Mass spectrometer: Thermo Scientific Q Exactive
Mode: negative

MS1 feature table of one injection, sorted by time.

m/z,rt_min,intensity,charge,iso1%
181.014,6.51,6.7e4,-,-
152.986,6.51,5.5e4,-,-
124.007,6.52,9.0e4,-,-
201.113,6.52,8.0e4,-,-
83.001,6.52,4.8e4,-,-
188.018,6.52,4.4e4,-,-
172.961,6.52,3.8e4,-,-
137.905,6.53,6.3e4,-,-
231.060,6.53,6.1e4,-,-
183.898,6.53,5.5e4,-,-
189.013,6.54,2.6e5,-,-
245.845,6.54,1.0e5,-,-
310.935,6.54,3.7e4,-,-
144.028,6.55,4.0e4,-,-
134.866,6.56,1.9e5,-,-
247.843,6.57,1.1e5,-,-
227.937,6.57,8.8e4,-,-
106.041,6.57,5.3e4,-,-
270.942,6.57,5.2e4,-,-
128.940,6.57,5.1e4,-,-
202.072,6.57,4.7e4,-,-
104.069,6.57,4.7e4,-,-
154.942,6.57,3.7e4,-,-
238.877,6.58,1.1e5,-,-
166.996,6.58,4.0e4,-,-
94.030,6.59,8.2e4,-,-
217.108,6.59,6.2e4,-,-
144.030,6.59,3.7e4,-,-
140.036,6.60,1.4e5,-,-
96.046,6.60,8.4e4,-,-
184.025,6.60,7.2e4,-,-
229.108,6.60,3.3e4,-,-
140.964,6.61,3.4e5,-,-
123.947,6.61,8.4e4,-,-
125.946,6.61,6.4e4,-,-
83.001,6.61,4.4e4,-,-
144.959,6.61,4.3e4,-,-
83.049,6.62,5.8e4,-,-
182.010,6.64,4.8e4,-,-
187.098,6.65,2.1e5,1,10
173.082,6.65,1.0e5,-,-
133.064,6.66,7.4e4,-,-
132.965,6.67,1.2e5,-,-
123.858,6.67,1.0e5,-,-
125.854,6.67,7.8e4,-,-
123.946,6.68,1.2e5,-,-
159.939,6.68,4.2e4,-,-
80.917,6.68,3.5e4,-,-
171.006,6.71,3.4e4,-,-
243.010,6.72,1.1e5,-,-
348.087,6.72,6.7e4,-,-
288.120,6.72,5.8e4,-,-
254.034,6.72,4.3e4,-,-
86.025,6.73,1.1e5,-,-
83.001,6.74,5.8e4,-,-
263.114,6.74,3.5e4,-,-
165.019,6.75,3.8e5,1,9
219.087,6.75,7.0e4,-,-
189.077,6.75,5.3e4,-,-
114.965,6.75,4.9e4,-,-
217.992,6.75,4.8e4,-,-
105.039,6.75,4.7e4,-,-
143.035,6.75,4.7e4,-,-
136.024,6.76,1.6e5,-,-
271.228,6.76,3.5e4,-,-
236.988,6.77,4.9e4,-,-
201.077,6.78,8.4e4,-,-
231.023,6.78,5.0e4,-,-
146.102,6.78,4.3e4,-,-
72.993,6.79,1.1e5,-,-
125.945,6.79,1.0e5,-,-
398.120,6.79,8.5e4,-,-
159.011,6.79,3.9e4,-,-
125.854,6.80,9.9e4,-,-
279.035,6.80,3.3e4,-,-
134.866,6.81,3.1e5,-,-
187.061,6.81,9.2e4,-,-
132.966,6.82,2.6e5,-,-
187.109,6.82,5.6e4,-,-
205.072,6.83,1.4e5,-,-
256.092,6.83,5.3e4,-,-
430.390,6.83,3.3e4,-,-
212.835,6.84,3.5e5,-,-
169.850,6.84,1.1e5,-,-
148.991,6.84,4.5e4,-,-
104.021,6.85,2.4e5,-,-
150.921,6.85,1.7e5,-,-
152.919,6.86,7.8e4,-,-
131.035,6.87,3.8e5,1,6
140.962,6.87,2.0e5,-,-
125.945,6.87,1.1e5,-,-
216.830,6.87,8.4e4,-,-
124.899,6.87,4.6e4,-,-
224.803,6.88,2.6e5,-,-
221.800,6.89,3.5e5,-,-
226.801,6.89,1.2e5,-,-
214.833,6.90,2.9e5,-,-
225.796,6.90,2.1e5,-,-
273.053,6.90,1.7e5,-,-
187.109,6.90,5.9e4,-,-
217.072,6.90,4.9e4,-,-
355.056,6.90,4.4e4,-,-
123.858,6.91,1.3e5,-,-
125.855,6.91,1.0e5,-,-
207.081,6.91,9.2e4,-,-
249.840,6.91,3.6e4,-,-
83.001,6.92,5.4e4,-,-
126.903,6.92,4.9e4,-,-
159.030,6.93,3.7e4,-,-
123.858,6.95,1.2e5,-,-
125.854,6.95,9.5e4,-,-
165.038,6.96,1.1e5,-,-
152.002,6.97,1.7e5,-,-
141.070,6.97,1.0e5,-,-
228.799,6.97,3.8e4,-,-
167.851,6.98,8.2e4,-,-
122.976,7.00,4.8e4,-,-
267.066,7.00,3.5e4,-,-
119.976,7.01,1.7e5,-,-
122.025,7.02,9.8e4,-,-
320.092,7.03,2.1e5,-,-
347.103,7.06,2.7e5,1,12
296.052,7.06,1.2e5,-,-
378.055,7.06,3.7e4,-,-
144.067,7.07,2.1e5,-,-
170.046,7.07,9.9e4,-,-
186.104,7.08,1.7e5,-,-
404.105,7.11,7.3e4,-,-
141.070,7.12,3.9e5,-,-
140.963,7.14,3.9e5,-,-
341.109,7.15,2.7e5,1,14
122.033,7.15,1.9e5,-,-
117.060,7.15,6.5e4,-,-
281.249,7.15,4.0e4,-,-
483.133,7.16,5.1e4,-,-
423.112,7.16,3.4e4,-,-
141.071,7.17,3.3e5,-,-
242.052,7.18,4.1e4,-,-
166.014,7.19,3.1e5,-,-
99.009,7.19,1.6e5,-,-
193.035,7.20,2.4e5,-,-
129.019,7.22,2.8e5,-,-
240.081,7.22,6.0e4,-,-
122.025,7.23,1.5e5,-,-
212.093,7.23,1.1e5,-,-
784.149,7.23,3.3e4,-,-
123.946,7.27,1.1e5,-,-
125.945,7.27,8.7e4,-,-
297.243,7.27,4.5e4,-,-
162.960,7.28,3.3e4,-,-
140.963,7.29,3.8e5,-,-
179.038,7.31,1.9e5,-,-
141.071,7.34,3.7e5,-,-
227.794,7.34,4.5e4,-,-
206.942,7.34,4.0e4,-,-
84.022,7.35,3.5e4,-,-
123.858,7.36,1.2e5,-,-
125.854,7.36,9.2e4,-,-
145.989,7.36,7.6e4,-,-
171.848,7.37,3.8e4,-,-
87.045,7.38,9.0e4,-,-
134.866,7.40,2.7e5,-,-
132.965,7.40,1.6e5,-,-
136.024,7.44,1.2e5,-,-
123.858,7.44,1.2e5,-,-
125.855,7.44,9.0e4,-,-
250.031,7.45,2.5e5,1,7
288.120,7.45,1.5e5,-,-
123.947,7.45,1.1e5,-,-
125.945,7.45,8.4e4,-,-
83.049,7.45,4.7e4,-,-
146.103,7.46,1.5e5,-,-
332.034,7.46,5.2e4,-,-
290.023,7.46,5.1e4,-,-
315.081,7.47,1.2e5,-,-
337.063,7.47,8.9e4,-,-
97.994,7.48,5.6e4,-,-
144.030,7.48,4.1e4,-,-
132.965,7.49,3.1e5,-,-
228.049,7.49,2.1e5,1,10
231.023,7.49,2.0e5,-,-
359.045,7.49,8.3e4,-,-
497.093,7.49,6.9e4,-,-
266.005,7.49,4.5e4,-,-
413.124,7.50,6.1e4,-,-
206.058,7.50,5.4e4,-,-
147.043,7.50,5.0e4,-,-
475.111,7.50,3.8e4,-,-
519.075,7.51,5.2e4,-,-
133.063,7.52,3.7e5,-,-
99.028,7.55,1.8e5,1,11
140.963,7.57,3.8e5,-,-
305.904,7.58,8.1e4,-,-
307.076,7.58,6.9e4,-,-
333.156,7.58,4.1e4,-,-
304.061,7.59,9.5e4,-,-
635.142,7.59,5.9e4,-,-
330.054,7.59,3.8e4,-,-
272.089,7.59,1.9e5,1,12
95.952,7.59,9.2e4,-,-
